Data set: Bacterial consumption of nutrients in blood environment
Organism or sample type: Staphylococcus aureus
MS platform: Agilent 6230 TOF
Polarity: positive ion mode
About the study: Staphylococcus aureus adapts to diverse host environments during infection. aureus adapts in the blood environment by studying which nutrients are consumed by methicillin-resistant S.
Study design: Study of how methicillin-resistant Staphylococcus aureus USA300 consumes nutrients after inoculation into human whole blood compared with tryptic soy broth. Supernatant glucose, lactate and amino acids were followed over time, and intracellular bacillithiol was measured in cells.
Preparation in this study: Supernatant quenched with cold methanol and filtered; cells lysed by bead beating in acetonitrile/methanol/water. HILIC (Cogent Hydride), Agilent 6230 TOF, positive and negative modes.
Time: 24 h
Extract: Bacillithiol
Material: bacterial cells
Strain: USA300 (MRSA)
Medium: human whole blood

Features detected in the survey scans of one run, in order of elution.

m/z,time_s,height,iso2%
429.322,302,1.6e4,-
307.199,302,1.5e4,-
322.197,303,1.1e4,-
148.130,303,9.5e3,-
397.228,303,8.9e3,-
800.543,303,8.8e3,-
421.245,303,8.5e3,-
179.104,304,3.7e4,-
221.097,304,3.3e4,-
178.126,304,2.8e4,-
446.091,304,2.7e4,-
300.292,304,2.1e4,-
187.145,304,1.5e4,-
295.155,304,1.2e4,-
114.073,304,1.1e4,-
458.376,304,1.0e4,-
194.049,304,9.8e3,-
295.211,304,9.6e3,-
789.368,304,9.5e3,-
302.308,304,8.9e3,-
312.366,304,8.4e3,-
230.250,304,8.3e3,-
328.288,306,3.9e4,-
318.178,306,1.1e4,-
398.075,306,9.3e3,-
228.226,306,9.2e3,-
527.117,307,2.9e4,-
261.140,307,1.9e4,-
172.120,307,1.6e4,-
332.098,307,8.8e3,-
287.073,308,4.2e4,-
549.090,308,2.0e4,-
286.275,308,1.9e4,-
408.355,308,9.5e3,-
814.660,308,8.6e3,-
774.584,308,7.9e3,-
812.604,309,3.2e4,-
680.483,309,2.1e4,-
328.146,309,2.0e4,-
482.098,309,1.4e4,-
624.363,309,1.4e4,-
796.567,309,1.3e4,-
303.048,309,1.3e4,-
243.057,310,4.6e4,-
176.083,310,4.6e4,-
263.142,310,4.0e4,-
178.011,310,2.0e4,-
364.114,310,1.8e4,-
333.034,310,1.5e4,-
226.148,310,1.5e4,-
202.219,310,1.3e4,-
70.029,310,1.2e4,-
789.614,310,1.2e4,-
219.044,310,9.1e3,-
406.176,310,8.4e3,-
304.158,310,8.3e3,-
654.210,311,2.3e4,-
209.104,311,2.0e4,-
280.144,311,1.7e4,-
418.374,311,1.5e4,-
447.157,311,1.3e4,-
467.125,311,1.2e4,-
280.187,311,8.6e3,-
361.216,311,8.4e3,-
445.144,312,3.7e4,-
179.100,312,3.3e4,-
136.055,312,3.3e4,-
214.256,312,1.3e4,-
526.250,312,1.0e4,-
253.179,312,8.6e3,-
1128.493,312,8.2e3,-
426.224,313,2.0e4,-
499.122,313,1.2e4,-
380.119,313,1.1e4,-
233.116,313,9.8e3,-
263.091,314,2.4e4,-
165.061,314,1.8e4,-
366.106,314,1.1e4,-
240.127,315,5.3e4,-
285.104,315,5.3e4,-
305.199,315,3.2e4,-
515.269,315,2.2e4,-
249.077,315,1.7e4,-
320.240,315,1.6e4,-
455.095,315,1.5e4,-
348.267,315,1.1e4,-
119.016,315,8.9e3,-
385.297,315,8.8e3,-
376.300,316,3.7e4,-
178.072,316,1.7e4,-
392.154,316,1.1e4,-
659.142,317,3.1e4,-
310.201,317,1.6e4,-
656.142,317,1.4e4,-
653.135,317,1.0e4,-
133.032,318,2.7e4,-
469.112,318,2.6e4,-
322.112,318,2.5e4,-
348.051,318,1.7e4,-
297.064,318,1.3e4,-
681.124,318,1.2e4,-
514.293,318,1.1e4,-
734.571,319,4.3e4,-
524.377,319,4.1e4,-
338.108,319,3.5e4,-
815.699,319,3.0e4,-
744.588,319,3.0e4,65
56.049,319,2.7e4,-
352.061,319,2.4e4,-
344.096,319,2.1e4,-
192.158,319,1.9e4,-
492.268,319,1.7e4,-
236.120,319,1.6e4,-
496.114,319,1.4e4,-
526.428,319,1.4e4,-
742.562,319,1.2e4,-
663.460,319,1.2e4,-
73.081,319,1.2e4,-
400.129,319,1.1e4,-
498.250,319,1.1e4,-
515.118,319,1.1e4,-
741.530,319,1.1e4,-
374.044,319,8.3e3,-
430.248,320,2.3e4,-
55.053,320,2.0e4,-
272.196,320,1.9e4,-
312.218,320,1.2e4,-
490.224,320,1.1e4,-
369.249,320,1.0e4,-
302.201,321,5.4e4,-
129.067,321,4.9e4,-
76.039,321,4.7e4,-
286.205,321,4.2e4,-
161.098,321,3.4e4,-
192.027,321,2.8e4,-
891.653,321,2.5e4,-
361.062,321,2.4e4,-
228.231,321,1.6e4,-
917.669,321,1.6e4,-
57.064,321,1.3e4,-
299.176,322,3.1e4,-
244.160,322,2.7e4,-
131.962,322,2.6e4,-
186.115,322,1.9e4,-
133.960,322,1.3e4,-
414.335,322,1.2e4,-
429.316,322,1.1e4,-
201.141,323,3.8e4,-
250.229,323,2.8e4,-
238.144,323,1.7e4,-
220.152,323,1.3e4,-
214.136,324,5.3e4,-
212.105,324,5.2e4,-
151.087,324,4.5e4,-
307.116,324,4.2e4,-
193.171,324,4.2e4,-
213.144,324,3.5e4,-
155.154,324,3.0e4,-
381.215,324,2.8e4,-
222.050,324,2.7e4,-
329.099,324,1.8e4,-
183.100,324,1.8e4,-
202.140,324,1.6e4,-
204.039,325,2.0e4,-
137.106,325,1.7e4,-
134.020,325,1.3e4,-
55.029,326,3.0e4,-
110.060,326,2.4e4,-
135.091,326,1.6e4,-
135.118,326,1.1e4,-
736.544,326,8.7e3,-
378.198,327,2.2e4,-
426.217,327,1.4e4,-
88.111,327,1.2e4,-
305.164,327,8.6e3,-
473.960,327,7.9e3,-
134.119,328,4.9e4,-
121.016,328,2.0e4,-
80.048,328,1.5e4,-
269.997,328,1.4e4,-
87.092,329,2.9e4,-
783.566,329,1.2e4,-
850.555,329,1.2e4,-
809.591,329,1.1e4,-
353.126,329,9.0e3,-
409.190,329,8.8e3,-
876.568,329,8.8e3,-
312.020,330,2.5e4,-
244.032,330,1.6e4,-
515.981,330,9.7e3,-
294.097,331,2.6e4,-
726.561,331,1.8e4,-
98.058,331,1.8e4,-
723.541,331,1.2e4,-
447.994,331,1.2e4,-
362.085,331,9.6e3,-
217.064,331,9.4e3,-
793.546,332,1.7e4,-
725.558,334,3.7e4,-
217.009,335,3.4e4,-
267.982,335,3.2e4,-
284.997,335,1.4e4,-
335.970,336,2.7e4,-
241.021,337,2.3e4,-
1110.785,337,2.1e4,-
352.985,337,1.2e4,-
770.852,338,4.2e4,-
838.839,338,3.9e4,-
974.812,338,2.6e4,-
258.036,338,1.8e4,-
108.080,339,2.0e4,-
227.958,339,1.1e4,-
634.879,340,5.0e4,-
614.343,343,2.9e4,-
197.120,343,1.8e4,-
147.075,343,1.3e4,-
566.327,343,1.2e4,-
663.906,344,8.0e3,-
120.003,345,1.4e4,-
799.877,345,8.6e3,-
255.982,346,1.6e4,-
459.945,346,1.0e4,-
323.970,346,8.7e3,-
76.039,347,2.1e4,-
595.918,347,9.9e3,-
867.863,347,8.7e3,-
731.891,347,8.3e3,-
545.354,348,1.3e4,-
527.932,348,1.1e4,-
391.958,348,1.1e4,-
935.849,348,7.9e3,-
164.090,349,2.3e4,-
138.047,352,2.6e4,-
542.325,355,4.2e4,-
1178.771,356,1.7e4,-
906.825,357,3.0e4,-
702.865,358,4.7e4,-
496.344,359,4.0e4,-
1042.798,359,2.3e4,-
790.276,359,9.0e3,-
722.286,360,1.7e4,-
531.390,360,1.3e4,-
608.880,360,1.1e4,-
60.072,362,4.4e4,-
566.326,363,1.6e4,-
682.331,363,1.3e4,-
614.343,364,3.5e4,-
750.311,364,9.2e3,-
108.042,366,1.4e4,-
150.022,367,8.2e3,-
129.067,369,3.1e4,-
559.521,369,1.8e4,-
545.352,369,1.7e4,-
103.087,369,8.8e3,-
537.398,370,2.5e4,-
612.328,370,1.8e4,-
134.019,370,1.2e4,-
125.061,370,9.3e3,-
111.043,371,1.1e4,-
385.295,371,1.1e4,-
532.364,371,9.6e3,-
207.064,372,3.6e4,-
269.997,372,1.1e4,-
131.084,372,9.0e3,-
90.055,373,3.5e4,-
458.385,373,8.5e3,-
538.400,374,9.4e3,-
610.313,376,1.9e4,-
881.367,376,9.4e3,-
217.062,377,8.4e3,-
575.419,379,9.7e3,-
116.071,380,5.2e4,-
654.300,380,5.2e4,8
671.375,380,1.2e4,-
141.088,380,9.2e3,-
496.344,381,5.2e4,8
60.073,381,4.3e4,-
722.286,381,2.4e4,-
790.276,381,1.3e4,-
160.036,381,1.3e4,-
534.302,382,1.4e4,-
649.403,382,1.0e4,-
217.064,382,9.5e3,-
490.289,382,8.7e3,-
430.247,382,8.6e3,-
176.042,383,3.5e4,-
222.049,383,2.4e4,-
212.104,383,2.3e4,-
312.020,383,2.3e4,-
290.038,383,1.6e4,-
244.031,383,1.6e4,-
380.007,383,1.3e4,-
429.320,383,1.3e4,-
447.994,383,1.1e4,-
515.981,383,9.7e3,-
583.967,383,9.3e3,-
413.322,384,8.1e3,-
195.088,385,4.8e4,-
133.007,385,1.3e4,-
263.158,385,1.0e4,-
540.893,385,9.0e3,-
355.285,386,1.5e4,-
285.132,386,1.3e4,-
516.302,386,9.1e3,-
155.064,387,2.7e4,-
152.070,387,2.4e4,-
210.114,387,1.0e4,-
124.072,388,2.0e4,-
150.078,388,1.0e4,-
191.051,389,1.4e4,-
217.107,390,1.4e4,-
74.063,392,1.5e4,-
167.095,392,9.1e3,-
854.812,393,1.1e4,-
170.035,394,4.8e4,9
718.839,394,1.4e4,-
786.826,394,1.1e4,-
922.799,394,8.1e3,-
152.024,395,1.3e4,-
120.004,395,9.2e3,-
514.880,396,2.0e4,-
582.866,396,1.5e4,-
650.853,396,1.4e4,-
378.906,397,3.2e4,-
446.893,397,2.5e4,-
802.799,397,8.1e3,-
242.084,398,3.2e4,12
83.060,398,2.8e4,-
76.040,402,2.9e4,-
252.084,403,2.6e4,-
230.101,404,1.1e4,-
147.079,404,8.7e3,-
60.074,410,4.9e4,-
504.340,411,9.0e3,-
244.929,413,8.7e3,-
575.495,414,2.1e4,-
666.827,415,1.1e4,-
734.814,415,9.7e3,-
90.091,416,2.4e4,-
269.104,416,1.1e4,-
598.840,417,1.3e4,-
818.773,419,7.9e3,-
530.854,421,1.8e4,-
471.113,421,1.2e4,-
244.931,421,9.0e3,-
576.498,421,8.7e3,-
473.109,421,8.3e3,-
415.049,422,1.1e4,-
176.133,423,4.9e4,-
462.867,423,2.2e4,-
614.815,423,1.2e4,-
160.037,425,8.9e3,-
176.013,425,7.8e3,-
310.918,426,4.3e4,-
62.061,426,2.6e4,-
785.458,426,2.2e4,-
214.089,426,1.1e4,-
157.099,426,1.0e4,-
680.482,426,8.4e3,-
769.483,427,4.7e4,12
837.468,427,1.6e4,17
750.787,427,9.2e3,-
679.498,428,1.1e4,-
70.066,428,9.4e3,-
853.441,428,9.4e3,-
786.460,429,9.4e3,-
682.801,429,9.4e3,-
394.880,431,2.7e4,-
129.068,432,4.5e4,-
226.098,433,1.1e4,-
252.084,434,3.8e4,-
230.103,434,1.6e4,-
268.058,435,5.1e4,-
290.040,435,8.9e3,-
215.969,437,1.5e4,-
698.775,440,9.0e3,-
172.137,443,3.0e4,-
546.828,443,1.4e4,-
149.979,443,1.1e4,-
766.761,443,8.2e3,-
430.255,445,8.2e3,-
257.171,445,8.2e3,-
326.893,446,3.6e4,-
184.097,447,3.6e4,-
226.095,447,2.6e4,-
478.842,447,2.1e4,-
226.091,448,2.6e4,-
630.788,448,1.2e4,-
202.182,449,2.6e4,-
189.131,449,9.8e3,-
180.107,450,5.3e4,-
149.024,450,4.1e4,-
171.192,450,1.5e4,-
401.275,450,8.7e3,-
782.734,451,8.6e3,-
182.124,451,8.2e3,-
119.111,452,1.5e4,-
147.080,452,9.2e3,-
397.228,454,8.2e3,-
562.802,456,1.3e4,-
